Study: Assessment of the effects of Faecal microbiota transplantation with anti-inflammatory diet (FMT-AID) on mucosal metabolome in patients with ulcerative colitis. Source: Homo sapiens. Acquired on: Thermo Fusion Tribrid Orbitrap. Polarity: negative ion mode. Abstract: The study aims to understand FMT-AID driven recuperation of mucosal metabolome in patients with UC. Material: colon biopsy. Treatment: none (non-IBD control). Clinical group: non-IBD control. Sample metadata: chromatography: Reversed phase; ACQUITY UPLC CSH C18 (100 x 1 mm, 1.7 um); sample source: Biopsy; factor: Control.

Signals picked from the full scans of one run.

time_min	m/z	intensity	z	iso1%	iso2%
1.12	396.8883	3.6e4	-	-	-
1.12	473.0479	3.4e4	-	-	-
1.12	232.9397	3.3e4	-	-	-
1.12	179.8921	3.0e4	-	-	-
1.12	332.0314	2.8e4	-	-	-
1.15	230.9914	3.0e5	-	-	-
1.15	390.9014	2.9e5	-	-	-
1.15	557.0094	2.1e5	-	-	-
1.15	514.9152	1.8e5	-	-	-
1.15	261.0270	1.7e5	-	-	-
1.15	446.9487	1.5e5	-	-	-
1.15	484.9880	1.5e5	-	-	-
1.15	441.0215	1.4e5	-	-	-
1.15	196.9509	1.3e5	-	-	-
1.15	319.8121	1.3e5	-	-	-
1.15	544.9259	1.2e5	-	-	-
1.15	231.0278	1.2e5	-	-	-
1.15	436.9668	1.2e5	-	-	-
1.15	261.8056	1.1e5	-	-	-
1.15	268.9839	1.0e5	-	-	-
1.15	167.8367	1.0e5	-	-	-
1.15	276.9291	1.0e5	-	-	-
1.15	492.9333	9.3e4	-	-	-
1.15	510.8604	8.9e4	-	-	-
1.15	501.0432	8.8e4	-	-	-
1.15	158.9254	8.8e4	-	-	-
1.15	560.0804	8.2e4	-	-	-
1.15	431.0369	8.1e4	-	-	-
1.15	552.9545	7.9e4	-	-	-
1.15	471.0322	7.3e4	-	-	-
1.15	617.0309	7.0e4	-	-	-
1.15	178.9403	6.9e4	-	-	-
1.15	343.0208	6.7e4	-	-	-
1.15	431.0262	6.7e4	-	-	-
1.15	286.8441	5.7e4	-	-	-
1.15	294.9285	5.5e4	-	-	-
1.15	522.9440	5.5e4	-	-	-
1.15	383.8097	4.5e4	-	-	-
1.15	154.9751	4.4e4	-	-	-
1.15	303.0127	4.3e4	-	-	-
